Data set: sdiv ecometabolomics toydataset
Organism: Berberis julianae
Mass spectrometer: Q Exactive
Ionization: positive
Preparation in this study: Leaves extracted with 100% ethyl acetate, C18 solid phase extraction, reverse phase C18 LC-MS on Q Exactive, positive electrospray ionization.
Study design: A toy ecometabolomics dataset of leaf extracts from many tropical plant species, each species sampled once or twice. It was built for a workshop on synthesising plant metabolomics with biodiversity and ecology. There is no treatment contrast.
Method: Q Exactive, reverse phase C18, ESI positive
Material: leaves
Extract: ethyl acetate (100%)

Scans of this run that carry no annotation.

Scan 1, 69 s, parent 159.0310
(55.935 14%)|(61.012 2%)|(63.007 1%)|(63.999 3%)|(65.994 3%)|(72.938 4%)|(73.946 1%)|(79.022 100%)|(80.025 1%)|(81.018 93%)|(88.969 2%)|(89.941 2%)|(90.948 3%)|(107.000 2%)|(107.951 2%)|(107.998 1%)|(114.972 1%)|(116.006 7%)|(117.003 6%)|(117.935 1%)|(118.002 2%)|(125.961 2%)|(128.951 15%)|(135.945 7%)|(146.961 6%)|(153.956 4%)

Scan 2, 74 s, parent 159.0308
(55.935 17%)|(61.012 1%)|(63.007 1%)|(63.999 3%)|(65.994 2%)|(72.938 4%)|(73.946 1%)|(79.022 100%)|(80.026 1%)|(81.018 97%)|(86.004 1%)|(88.969 3%)|(89.941 2%)|(90.948 4%)|(107.000 3%)|(107.951 3%)|(107.998 2%)|(113.965 1%)|(114.972 2%)|(116.006 10%)|(117.003 8%)|(118.002 3%)|(125.011 1%)|(125.961 2%)|(128.951 18%)|(135.945 9%)|(146.961 9%)|(153.956 6%)

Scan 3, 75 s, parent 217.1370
(61.012 20%)|(97.008 1%)|(108.081 5%)|(139.001 6%)|(157.011 100%)|(172.079 3%)|(199.003 2%)

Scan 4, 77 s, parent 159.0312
(55.935 17%)|(61.012 2%)|(63.999 3%)|(65.995 3%)|(72.938 5%)|(73.946 1%)|(79.022 100%)|(80.025 2%)|(81.018 95%)|(86.004 2%)|(88.969 2%)|(89.941 2%)|(90.949 4%)|(97.066 2%)|(107.000 3%)|(107.951 3%)|(107.998 2%)|(113.964 1%)|(114.972 2%)|(116.006 11%)|(117.003 6%)|(118.002 2%)|(125.011 1%)|(125.961 2%)|(128.951 19%)|(135.946 10%)|(146.961 9%)|(153.956 5%)

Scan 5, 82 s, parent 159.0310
(55.935 25%)|(61.012 2%)|(63.007 1%)|(63.999 3%)|(65.994 3%)|(72.938 7%)|(73.946 2%)|(79.022 100%)|(80.025 2%)|(81.018 93%)|(86.004 2%)|(88.969 4%)|(89.940 3%)|(90.948 7%)|(105.935 1%)|(107.000 5%)|(107.951 4%)|(107.998 2%)|(114.972 3%)|(116.006 15%)|(117.003 9%)|(117.935 1%)|(118.002 2%)|(125.961 4%)|(128.951 29%)|(135.945 14%)|(146.961 12%)|(153.956 9%)

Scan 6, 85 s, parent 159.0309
(55.935 24%)|(61.012 2%)|(63.007 1%)|(63.999 3%)|(65.994 3%)|(72.938 6%)|(73.946 2%)|(79.022 100%)|(80.025 1%)|(81.018 94%)|(86.004 3%)|(88.969 3%)|(89.941 3%)|(90.948 6%)|(107.000 5%)|(107.951 4%)|(107.998 3%)|(114.972 2%)|(116.005 16%)|(117.003 9%)|(117.935 1%)|(118.002 3%)|(125.011 2%)|(125.961 3%)|(128.951 25%)|(135.945 13%)|(146.961 12%)|(153.956 8%)

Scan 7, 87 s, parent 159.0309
(55.935 31%)|(61.012 2%)|(63.999 3%)|(65.994 3%)|(71.930 2%)|(72.938 8%)|(73.946 2%)|(79.022 100%)|(81.018 97%)|(88.969 5%)|(89.940 3%)|(90.948 6%)|(105.935 2%)|(107.000 4%)|(107.951 5%)|(107.998 3%)|(114.972 4%)|(116.006 17%)|(117.003 9%)|(117.935 2%)|(118.002 3%)|(125.011 2%)|(125.961 4%)|(126.009 1%)|(128.951 31%)|(135.945 16%)|(146.961 16%)|(153.956 9%)

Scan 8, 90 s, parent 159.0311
(55.935 34%)|(61.012 2%)|(63.999 3%)|(65.994 2%)|(71.930 2%)|(72.938 10%)|(73.946 2%)|(79.022 100%)|(81.018 97%)|(86.004 2%)|(88.969 5%)|(89.940 4%)|(90.948 7%)|(105.935 2%)|(107.000 8%)|(107.951 5%)|(107.998 3%)|(113.964 2%)|(114.971 3%)|(116.006 24%)|(117.003 11%)|(117.935 2%)|(118.002 3%)|(125.961 5%)|(128.951 35%)|(135.945 16%)|(146.961 17%)|(153.956 11%)

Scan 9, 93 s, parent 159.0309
(55.935 46%)|(61.012 2%)|(63.007 2%)|(63.999 4%)|(65.994 2%)|(71.930 2%)|(72.938 12%)|(73.946 4%)|(79.022 100%)|(81.018 94%)|(88.969 6%)|(89.941 5%)|(90.948 10%)|(105.935 2%)|(107.000 4%)|(107.951 6%)|(107.998 2%)|(108.959 2%)|(113.964 2%)|(114.972 4%)|(116.005 11%)|(117.003 6%)|(117.935 3%)|(125.961 7%)|(128.951 46%)|(135.945 24%)|(146.961 26%)|(153.956 15%)

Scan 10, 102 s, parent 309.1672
(84.960 4%)|(98.078 1%)|(101.003 6%)|(106.040 1%)|(154.984 1%)|(170.955 1%)|(174.900 2%)|(177.089 4%)|(190.096 1%)|(192.910 4%)|(248.900 3%)|(261.146 100%)|(309.167 70%)

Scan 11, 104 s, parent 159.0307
(55.935 63%)|(63.998 3%)|(65.994 3%)|(70.958 3%)|(71.930 3%)|(72.938 16%)|(73.946 5%)|(79.022 100%)|(81.018 97%)|(86.004 3%)|(88.969 10%)|(89.940 7%)|(90.948 14%)|(105.935 3%)|(107.000 10%)|(107.951 9%)|(107.998 4%)|(114.972 7%)|(116.005 33%)|(117.003 10%)|(117.935 3%)|(118.001 3%)|(125.010 4%)|(125.961 9%)|(128.951 61%)|(135.945 29%)|(146.961 34%)|(153.956 22%)

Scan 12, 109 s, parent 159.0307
(55.935 93%)|(61.011 2%)|(63.998 3%)|(65.994 2%)|(70.959 3%)|(71.930 4%)|(72.938 24%)|(73.946 6%)|(79.022 100%)|(81.018 97%)|(88.969 14%)|(89.940 7%)|(90.948 20%)|(105.935 5%)|(107.000 12%)|(107.951 14%)|(107.998 3%)|(108.958 3%)|(113.964 4%)|(114.972 9%)|(116.005 35%)|(117.003 8%)|(117.935 6%)|(125.961 11%)|(128.951 96%)|(135.945 43%)|(146.961 50%)|(153.956 30%)

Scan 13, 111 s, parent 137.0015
(56.966 3%)|(67.994 1%)|(76.999 13%)|(79.022 2%)|(81.070 1%)|(86.004 38%)|(95.009 10%)|(97.995 3%)|(107.000 36%)|(107.990 2%)|(108.995 3%)|(116.005 100%)|(120.002 2%)|(125.010 9%)

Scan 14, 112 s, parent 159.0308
(55.935 100%)|(63.998 2%)|(65.994 2%)|(70.959 4%)|(71.930 4%)|(72.938 26%)|(73.946 7%)|(79.022 86%)|(81.018 83%)|(86.004 3%)|(88.969 14%)|(89.940 10%)|(90.948 21%)|(105.935 4%)|(107.000 10%)|(107.951 15%)|(108.958 3%)|(113.964 5%)|(114.972 9%)|(116.005 27%)|(117.003 7%)|(117.935 5%)|(118.002 2%)|(125.961 16%)|(128.951 94%)|(135.945 47%)|(146.961 53%)|(153.956 37%)

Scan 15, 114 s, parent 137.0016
(56.966 2%)|(67.055 1%)|(67.994 2%)|(76.999 12%)|(79.022 2%)|(81.070 1%)|(86.004 38%)|(95.009 13%)|(95.086 1%)|(97.995 3%)|(107.000 34%)|(107.990 2%)|(108.995 3%)|(109.101 1%)|(116.005 100%)|(120.002 2%)|(125.011 8%)

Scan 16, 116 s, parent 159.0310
(55.935 100%)|(70.959 3%)|(71.930 6%)|(72.938 24%)|(73.946 9%)|(79.022 90%)|(81.018 82%)|(86.004 3%)|(88.969 14%)|(89.940 10%)|(90.948 21%)|(105.935 5%)|(107.000 10%)|(107.951 16%)|(107.998 3%)|(108.959 3%)|(113.964 3%)|(114.972 8%)|(116.005 31%)|(117.003 7%)|(117.935 5%)|(118.002 3%)|(125.011 3%)|(125.961 16%)|(128.951 99%)|(135.945 52%)|(146.961 57%)|(153.956 39%)

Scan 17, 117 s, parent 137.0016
(56.966 2%)|(67.055 1%)|(67.994 2%)|(76.999 12%)|(79.022 2%)|(81.070 2%)|(86.004 39%)|(95.009 12%)|(95.086 1%)|(97.995 3%)|(107.000 34%)|(107.990 2%)|(108.995 4%)|(116.005 100%)|(120.002 2%)|(125.011 9%)

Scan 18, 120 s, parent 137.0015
(56.966 2%)|(67.055 2%)|(67.993 2%)|(76.999 12%)|(79.022 2%)|(81.070 2%)|(86.004 39%)|(95.009 12%)|(95.086 1%)|(97.995 2%)|(107.000 36%)|(107.990 1%)|(108.995 4%)|(109.065 2%)|(116.005 100%)|(120.001 2%)|(125.010 8%)

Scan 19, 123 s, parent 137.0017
(56.966 2%)|(67.993 2%)|(76.999 12%)|(78.014 1%)|(79.022 3%)|(81.070 1%)|(86.004 38%)|(95.009 13%)|(95.086 1%)|(97.995 4%)|(107.000 35%)|(107.990 2%)|(108.995 4%)|(116.005 100%)|(120.001 1%)|(125.011 9%)

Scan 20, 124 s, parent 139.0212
(56.966 7%)|(61.012 2%)|(63.999 1%)|(67.994 1%)|(76.999 10%)|(79.022 7%)|(86.004 28%)|(88.001 1%)|(95.009 8%)|(97.995 3%)|(107.000 40%)|(107.990 2%)|(108.996 3%)|(116.005 100%)|(116.972 3%)|(118.002 2%)|(121.040 2%)|(125.011 8%)

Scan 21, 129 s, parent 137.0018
(56.966 3%)|(76.999 12%)|(79.022 2%)|(81.070 2%)|(86.004 38%)|(95.009 13%)|(95.086 2%)|(97.995 3%)|(98.984 2%)|(107.000 36%)|(107.990 2%)|(108.995 4%)|(116.006 100%)|(120.002 2%)|(125.011 11%)

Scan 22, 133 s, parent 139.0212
(56.966 10%)|(61.012 2%)|(67.994 1%)|(69.034 1%)|(76.999 8%)|(79.022 6%)|(86.004 21%)|(93.070 1%)|(95.009 9%)|(97.995 3%)|(107.000 37%)|(108.995 2%)|(116.005 100%)|(116.972 2%)|(118.001 1%)|(120.002 1%)|(121.040 1%)|(121.101 1%)|(125.011 10%)

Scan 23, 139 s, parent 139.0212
(56.966 11%)|(61.011 2%)|(67.993 2%)|(76.999 11%)|(79.022 10%)|(86.004 34%)|(93.070 2%)|(95.009 9%)|(97.995 2%)|(107.000 38%)|(107.990 2%)|(108.995 3%)|(115.964 1%)|(116.005 100%)|(116.972 4%)|(118.001 2%)|(120.002 2%)|(121.040 2%)|(121.101 2%)|(125.010 10%)

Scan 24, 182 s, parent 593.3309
(161.057 13%)|(177.087 5%)|(245.115 23%)|(246.806 3%)|(261.109 6%)|(261.147 7%)|(277.141 13%)|(329.170 4%)|(345.169 5%)|(361.198 6%)|(377.196 4%)|(381.344 12%)|(381.388 11%)|(461.250 18%)|(477.241 5%)|(593.327 100%)

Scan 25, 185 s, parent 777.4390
(161.057 4%)|(245.114 4%)|(261.113 3%)|(287.043 3%)|(290.141 2%)|(329.172 13%)|(381.320 5%)|(381.362 9%)|(381.403 5%)|(411.217 3%)|(429.223 12%)|(545.306 3%)|(561.297 4%)|(645.355 5%)|(777.434 100%)

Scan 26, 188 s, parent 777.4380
(161.056 7%)|(177.088 5%)|(189.088 2%)|(217.120 2%)|(219.099 4%)|(245.114 7%)|(259.134 3%)|(261.111 4%)|(261.146 5%)|(273.147 5%)|(277.141 4%)|(303.157 2%)|(329.171 15%)|(343.189 2%)|(345.167 7%)|(357.203 2%)|(411.216 4%)|(413.229 5%)|(429.223 14%)|(445.220 4%)|(513.282 5%)|(527.296 2%)|(529.280 4%)|(545.308 5%)|(561.302 6%)|(645.358 11%)|(661.353 7%)|(777.436 100%)

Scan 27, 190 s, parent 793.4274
(161.057 14%)|(177.089 3%)|(219.101 4%)|(245.114 4%)|(273.145 3%)|(277.139 5%)|(319.149 3%)|(327.158 5%)|(329.171 4%)|(345.167 14%)|(381.219 2%)|(381.356 8%)|(381.398 4%)|(411.210 3%)|(445.216 13%)|(545.258 3%)|(561.296 3%)|(661.349 5%)|(677.340 4%)|(793.425 100%)

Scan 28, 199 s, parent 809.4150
(56.966 3%)|(92.002 2%)|(161.058 7%)|(184.155 2%)|(189.089 2%)|(237.849 2%)|(245.115 2%)|(261.107 2%)|(273.146 2%)|(345.169 9%)|(403.078 2%)|(411.215 3%)|(445.218 10%)|(540.290 2%)|(545.273 3%)|(577.298 11%)|(677.342 14%)|(777.401 2%)|(809.419 100%)

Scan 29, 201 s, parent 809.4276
(56.965 2%)|(161.057 20%)|(175.073 2%)|(189.089 3%)|(193.084 8%)|(219.099 7%)|(243.100 2%)|(245.115 3%)|(259.131 9%)|(261.110 11%)|(271.131 3%)|(273.147 10%)|(285.148 2%)|(293.137 2%)|(319.152 3%)|(327.158 3%)|(341.171 2%)|(341.208 5%)|(345.168 11%)|(373.200 3%)|(385.198 2%)|(411.216 4%)|(427.209 2%)|(445.220 8%)|(577.299 14%)|(642.836 2%)|(677.350 13%)|(809.423 100%)

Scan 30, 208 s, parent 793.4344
(91.904 2%)|(161.057 11%)|(219.099 3%)|(245.115 11%)|(259.131 5%)|(273.145 4%)|(329.173 3%)|(345.169 4%)|(411.213 3%)|(429.223 3%)|(561.303 8%)|(607.707 3%)|(661.351 3%)|(793.431 100%)
